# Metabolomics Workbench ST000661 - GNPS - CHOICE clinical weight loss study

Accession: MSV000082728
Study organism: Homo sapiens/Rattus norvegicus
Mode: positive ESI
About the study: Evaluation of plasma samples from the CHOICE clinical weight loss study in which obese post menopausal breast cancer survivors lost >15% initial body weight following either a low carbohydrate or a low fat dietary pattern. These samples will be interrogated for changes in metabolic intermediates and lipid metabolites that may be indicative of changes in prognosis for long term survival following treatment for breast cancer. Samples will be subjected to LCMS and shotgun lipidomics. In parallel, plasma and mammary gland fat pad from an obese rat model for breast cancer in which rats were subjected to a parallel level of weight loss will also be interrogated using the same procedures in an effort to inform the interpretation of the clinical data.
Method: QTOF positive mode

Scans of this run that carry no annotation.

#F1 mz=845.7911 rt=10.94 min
**dominant, over 50%** 563.5403, 845.7942
**minor, 5 to 20%** 541.5434, 547.4670, 548.4785, 561.5206, 565.5559, 589.5536, 603.5333, 785.6680
**trace, up to 5%** 195.0379, 600.5031, 743.6132, 828.7210

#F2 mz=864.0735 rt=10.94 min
**dominant, over 50%** 563.5403, 564.5441
**minor, 5 to 20%** 562.5259, 565.5560, 566.5580, 603.5354, 604.5396, 846.7986
**trace, up to 5%** 561.5224, 562.7626, 589.5574, 590.5591, 592.5782

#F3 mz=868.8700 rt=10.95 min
**dominant, over 50%** 580.5383, 581.5414
**major, 20 to 50%** 579.5348
**trace, up to 5%** 866.0561

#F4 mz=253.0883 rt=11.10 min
**dominant, over 50%** 116.9682, 195.0356
**major, 20 to 50%** 59.0640
**minor, 5 to 20%** 134.9783, 253.0886
**trace, up to 5%** 88.9378, 114.9523, 152.9886

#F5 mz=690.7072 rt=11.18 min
**dominant, over 50%** 369.3501, 673.6837, 690.7108
**minor, 5 to 20%** 293.2818, 311.2905, 630.5357
**trace, up to 5%** 83.0862, 135.1157, 139.1516, 163.1453, 233.2269, 287.2755, 368.2035, 673.5781

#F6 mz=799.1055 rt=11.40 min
**dominant, over 50%** 217.0172, 411.0467
**major, 20 to 50%** 605.0758
**minor, 5 to 20%** 587.0593, 799.1068
**trace, up to 5%** 393.0359, 604.0278, 781.0870

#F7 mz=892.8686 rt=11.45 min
**dominant, over 50%** 591.5708, 593.5852, 892.8617
**major, 20 to 50%** 619.6024
**minor, 5 to 20%** 565.5580, 577.5181, 605.5524, 827.6682, 857.7122, 875.8481
**trace, up to 5%** 264.2704, 575.3780, 845.6766, 875.7370

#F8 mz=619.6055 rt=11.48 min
**dominant, over 50%** 619.6000
**trace, up to 5%** 57.0727, 71.0893, 85.1044, 97.1058, 383.2974, 563.4623, 617.6024, 617.6550

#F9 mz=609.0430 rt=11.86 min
**dominant, over 50%** 393.0370
**minor, 5 to 20%** 217.0184, 609.0499
**trace, up to 5%** 306.9276, 350.9885, 415.2250, 548.9543, 591.1071

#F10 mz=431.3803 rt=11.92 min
**dominant, over 50%** 195.0357, 237.0829
**major, 20 to 50%** 116.9682
**minor, 5 to 20%** 431.3804
**trace, up to 5%** 134.9782, 152.9877

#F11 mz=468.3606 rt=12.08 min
**dominant, over 50%** 468.3563
**major, 20 to 50%** 425.3369
**minor, 5 to 20%** 195.0339, 202.0598, 427.0124
**trace, up to 5%** 159.0413, 188.0440, 244.1095, 257.1158, 274.1316, 385.9774

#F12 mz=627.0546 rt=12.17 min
**dominant, over 50%** 238.9995, 433.0276
**major, 20 to 50%** 393.0349, 609.0479, 627.0579
**minor, 5 to 20%** 217.0172, 450.9771
**trace, up to 5%** 348.8749, 353.0482, 411.0431, 540.8869, 584.9477

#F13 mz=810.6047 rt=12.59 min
**dominant, over 50%** 810.5999
**minor, 5 to 20%** 184.0730, 616.1765
**trace, up to 5%** 557.1635, 808.0416

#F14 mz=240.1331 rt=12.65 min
**dominant, over 50%** 127.0866, 240.1339
**major, 20 to 50%** 85.0412
**minor, 5 to 20%** 198.0864, 198.1226
**trace, up to 5%** 84.0820, 116.9671, 149.0238, 156.0753, 158.0120, 164.0779, 180.9785, 195.0352, 223.1166

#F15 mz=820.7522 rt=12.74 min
**dominant, over 50%** 523.4721, 547.4740, 575.5035
**major, 20 to 50%** 521.4572, 549.4894, 603.5328
**minor, 5 to 20%** 519.4377, 577.5194, 743.6248, 785.6705, 803.0672, 803.6749, 803.7005
**trace, up to 5%** 520.4479

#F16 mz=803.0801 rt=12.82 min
**dominant, over 50%** 393.0363
**major, 20 to 50%** 609.0470, 803.0716
**trace, up to 5%** 217.0176, 377.0631, 433.0194

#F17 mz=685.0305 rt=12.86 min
**dominant, over 50%** 393.0358, 685.0328
**major, 20 to 50%** 603.0297
**minor, 5 to 20%** 217.0174, 448.9948, 490.9538
**trace, up to 5%** 195.0374, 403.0854, 431.0086, 455.0154, 490.9949, 597.0878, 624.9443, 625.0369

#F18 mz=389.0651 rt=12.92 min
**dominant, over 50%** 195.0361
**major, 20 to 50%** 116.9686
**minor, 5 to 20%** 134.9786, 371.0546, 389.0650
**trace, up to 5%** 152.9889, 329.0076

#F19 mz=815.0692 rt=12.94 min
**dominant, over 50%** 427.0126, 603.0293, 621.0402, 797.0583
**major, 20 to 50%** 815.0685
**trace, up to 5%** 232.9882, 324.9082, 366.9519, 444.9864, 445.0228, 518.9354, 560.9828, 602.9802, 619.0841

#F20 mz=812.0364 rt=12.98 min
**dominant, over 50%** 618.0048
**major, 20 to 50%** 618.1846, 812.0328
**minor, 5 to 20%** 441.9867, 515.9022, 616.1799, 617.1798
**trace, up to 5%** 353.0397, 355.8751, 533.9099, 557.1624, 575.9634, 616.0420, 618.0648

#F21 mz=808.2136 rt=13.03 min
**dominant, over 50%** 614.1819, 808.2089
**minor, 5 to 20%** 616.1758
**trace, up to 5%** 555.1685, 612.2417

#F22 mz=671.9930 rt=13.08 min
**dominant, over 50%** 441.9882, 618.0038
**major, 20 to 50%** 636.0172, 671.9932
**minor, 5 to 20%** 339.8852, 477.9638
**trace, up to 5%** 195.0360, 371.8718, 515.9032

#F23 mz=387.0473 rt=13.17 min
**dominant, over 50%** 195.0351
**major, 20 to 50%** 116.9683, 193.0193, 369.0381
**minor, 5 to 20%** 156.9990, 387.0500
**trace, up to 5%** 114.9528, 128.9680, 132.9632, 134.9792, 152.9875, 193.0543, 326.9911

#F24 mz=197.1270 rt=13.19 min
**dominant, over 50%** 116.9681
**major, 20 to 50%** 113.0363, 117.9733, 155.0800
**minor, 5 to 20%** 88.9383, 89.9409, 92.9298, 113.0485, 114.9520, 118.9737
**trace, up to 5%** 110.0261, 113.9514, 155.0507, 155.1178

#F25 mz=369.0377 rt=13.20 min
**dominant, over 50%** 369.0383
**major, 20 to 50%** 193.0240, 195.0353, 326.9875
**minor, 5 to 20%** 116.9679, 157.0007
**trace, up to 5%** 116.9746, 196.0399, 224.8836, 232.9325, 236.9335

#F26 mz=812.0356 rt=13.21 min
**dominant, over 50%** 618.0071
**major, 20 to 50%** 812.0367
**minor, 5 to 20%** 441.9861, 617.1801, 618.1796
**trace, up to 5%** 339.8872, 353.0418, 515.9005, 531.9025, 533.8995, 559.1792, 575.9584, 616.1960, 691.7430

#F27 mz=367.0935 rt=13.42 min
**dominant, over 50%** 59.0642, 309.0383, 367.0938
**major, 20 to 50%** 195.0363
**minor, 5 to 20%** 116.9677, 325.1863, 340.0821, 348.9677
**trace, up to 5%** 173.0794, 232.9819, 288.9437, 322.9682

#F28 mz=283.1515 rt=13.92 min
**dominant, over 50%** 114.9615
**major, 20 to 50%** 171.0232, 227.0851, 283.1497
**minor, 5 to 20%** 96.9531, 223.1132, 265.1795
**trace, up to 5%** 80.9756, 98.0250, 127.0893, 195.0352, 200.9695, 217.0174, 241.1171
